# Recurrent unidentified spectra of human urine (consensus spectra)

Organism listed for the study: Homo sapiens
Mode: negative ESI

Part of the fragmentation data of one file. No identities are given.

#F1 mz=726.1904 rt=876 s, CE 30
93.0328; 5 / 172.9898; 100 / 173.9934; 4

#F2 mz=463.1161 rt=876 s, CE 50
79.9562; 11 / 85.0283; 3 / 93.0335; 63 / 145.0609; 3 / 172.9904; 100 / 173.9941; 4 / 244.9206; 5 / 303.0869; 3

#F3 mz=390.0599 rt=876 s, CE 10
322.8868; 1 / 390.0591; 100

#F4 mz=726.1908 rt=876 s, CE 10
172.9903; 100 / 173.9940; 4 / 726.1899; 6

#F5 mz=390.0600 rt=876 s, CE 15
113.0242; 1 / 175.0247; 1 / 342.0922; 4 / 344.0190; 1 / 390.0591; 100

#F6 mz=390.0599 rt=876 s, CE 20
113.0244; 2 / 174.9559; 1 / 303.1276; 1 / 342.0921; 22 / 355.0156; 1 / 390.0592; 100

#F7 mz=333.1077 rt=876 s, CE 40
66.0348; 8 / 94.0297; 100 / 128.0715; 6 / 223.1088; 69 / 253.1086; 3 / 260.0242; 8 / 265.1195; 10

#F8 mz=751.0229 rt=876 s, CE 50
79.9555; 4 / 93.0328; 20 / 172.9897; 100 / 173.9933; 5

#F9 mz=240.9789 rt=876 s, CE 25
93.0340; 14 / 172.9909; 100 / 173.9945; 5

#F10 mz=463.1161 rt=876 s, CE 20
172.9905; 100 / 173.9940; 4 / 463.1154; 5

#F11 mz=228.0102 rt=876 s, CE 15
79.9572; 13 / 137.8988; 1 / 188.0313; 38 / 228.0098; 100

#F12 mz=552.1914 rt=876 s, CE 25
172.9902; 100 / 173.9939; 4

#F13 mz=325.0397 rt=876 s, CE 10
325.0391; 100 / 325.0752; 1 / 325.0806; 1

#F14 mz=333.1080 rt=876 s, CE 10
265.1196; 100 / 288.0194; 5 / 333.1071; 61

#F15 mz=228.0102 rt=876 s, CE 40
79.9572; 100 / 106.0423; 17 / 107.0499; 4 / 119.0501; 9 / 131.0501; 11 / 145.0658; 14 / 147.0450; 4 / 163.0399; 4 / 185.9992; 8 / 189.0557; 40 / 190.0590; 4 / 199.0071; 11

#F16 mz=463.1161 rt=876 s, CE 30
93.0335; 3 / 172.9904; 100 / 173.9941; 4 / 244.9204; 3

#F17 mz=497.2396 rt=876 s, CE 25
75.0073; 1 / 113.0232; 3 / 172.9903; 28 / 173.9933; 2 / 175.0234; 1 / 305.0331; 6 / 306.0362; 6 / 307.0290; 1 / 313.0299; 1 / 322.9515; 1 / 335.0370; 6 / 336.0401; 2 / 337.0408; 2 / 337.9541; 3 / 338.0359; 1 / 417.0932; 2 / 497.2387; 100

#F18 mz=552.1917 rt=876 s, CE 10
172.9905; 100 / 173.9940; 4 / 316.0858; 5

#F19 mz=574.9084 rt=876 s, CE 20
172.9903; 48 / 320.9516; 8 / 335.0367; 21 / 336.0405; 3 / 414.9937; 100 / 415.9969; 14 / 494.9502; 12

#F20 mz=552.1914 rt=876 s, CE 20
172.9902; 100 / 173.9937; 4

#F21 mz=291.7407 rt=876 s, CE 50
79.9565; 32 / 80.9641; 4 / 93.0338; 100 / 96.9593; 8 / 106.9796; 4 / 118.8986; 4 / 124.0065; 15 / 149.0598; 4 / 152.8940; 4 / 162.8381; 5 / 164.8354; 67 / 172.9907; 24 / 184.9681; 37

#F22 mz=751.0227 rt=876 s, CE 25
172.9898; 100 / 173.9927; 3 / 368.9707; 94 / 369.9737; 8 / 478.9770; 3

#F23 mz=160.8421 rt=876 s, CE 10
159.8938; 1 / 160.0403; 2 / 160.8419; 100 / 160.8924; 1 / 161.0243; 1 / 161.0451; 1

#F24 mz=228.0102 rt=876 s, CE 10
79.9572; 2 / 137.8987; 1 / 188.0314; 4 / 228.0099; 100

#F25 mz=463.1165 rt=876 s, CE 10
120.0117; 2 / 172.9909; 47 / 173.9945; 2 / 337.9552; 3 / 358.0596; 2 / 383.0452; 2 / 383.9604; 3 / 463.1156; 100

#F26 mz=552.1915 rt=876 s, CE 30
93.0333; 4 / 172.9903; 100 / 173.9940; 4

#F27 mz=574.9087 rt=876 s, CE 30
172.9903; 51 / 320.9518; 8 / 335.0368; 100 / 336.0400; 15 / 414.9937; 17

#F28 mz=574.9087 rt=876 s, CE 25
172.9903; 78 / 173.9934; 5 / 174.9857; 4 / 305.0324; 3 / 320.9518; 16 / 335.0368; 100 / 336.0400; 15 / 414.9937; 85 / 415.9962; 14

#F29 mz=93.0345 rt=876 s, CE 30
65.0395; 6 / 93.0344; 100

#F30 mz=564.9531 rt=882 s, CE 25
172.9902; 100 / 173.9939; 4 / 368.9711; 28

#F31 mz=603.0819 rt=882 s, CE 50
79.9559; 9 / 93.0331; 61 / 172.9901; 100 / 173.9936; 4

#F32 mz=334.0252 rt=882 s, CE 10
288.0191; 44 / 289.0224; 2 / 334.0246; 100

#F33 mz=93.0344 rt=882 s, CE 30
65.0394; 4 / 93.0343; 100

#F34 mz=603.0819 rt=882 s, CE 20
172.9901; 100 / 173.9937; 4

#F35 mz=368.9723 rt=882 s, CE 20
172.9907; 100 / 173.9943; 5 / 368.9720; 3

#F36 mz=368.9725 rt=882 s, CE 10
172.9910; 76 / 173.9946; 4 / 368.9720; 100

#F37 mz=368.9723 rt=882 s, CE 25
172.9907; 100 / 173.9943; 5

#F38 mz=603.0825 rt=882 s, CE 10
172.9906; 100 / 173.9941; 4

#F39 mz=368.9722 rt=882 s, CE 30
93.0337; 7 / 172.9907; 100 / 173.9943; 5

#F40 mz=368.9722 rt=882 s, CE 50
79.9564; 15 / 93.0337; 100 / 94.0370; 5 / 172.9906; 65 / 173.9942; 3

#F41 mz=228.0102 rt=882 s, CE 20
79.9572; 39 / 131.0500; 3 / 185.9991; 3 / 188.0313; 100 / 228.0098; 43

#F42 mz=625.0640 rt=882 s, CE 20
113.0229; 5 / 172.9900; 100 / 173.9937; 5 / 253.0496; 7 / 368.9710; 4 / 429.0821; 4 / 449.0305; 8 / 625.0625; 13

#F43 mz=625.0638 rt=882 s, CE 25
113.0229; 6 / 172.9900; 100 / 173.9937; 4 / 253.0495; 12 / 449.0304; 4

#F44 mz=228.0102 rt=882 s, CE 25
79.9572; 75 / 131.0501; 12 / 148.0532; 9 / 163.0399; 3 / 185.9992; 10 / 188.0313; 100 / 189.0557; 16 / 199.0070; 6 / 200.0148; 3 / 228.0096; 7

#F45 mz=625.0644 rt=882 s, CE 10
172.9906; 19 / 368.9713; 14 / 369.9737; 1 / 370.9677; 1 / 625.0631; 100

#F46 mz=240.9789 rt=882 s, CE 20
93.0340; 4 / 172.9909; 100 / 173.9946; 6

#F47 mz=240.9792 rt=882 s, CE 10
172.9912; 100 / 173.9948; 5

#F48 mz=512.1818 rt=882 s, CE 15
175.0247; 2 / 336.1486; 25 / 512.1809; 100

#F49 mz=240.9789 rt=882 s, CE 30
79.9568; 7 / 93.0340; 39 / 160.0399; 3 / 172.9909; 100 / 173.9946; 6

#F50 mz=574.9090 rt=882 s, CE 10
172.9907; 40 / 400.9080; 3 / 414.9936; 11 / 494.9509; 100 / 495.9537; 17 / 574.9063; 12

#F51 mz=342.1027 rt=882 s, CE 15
199.0974; 1 / 342.1020; 100
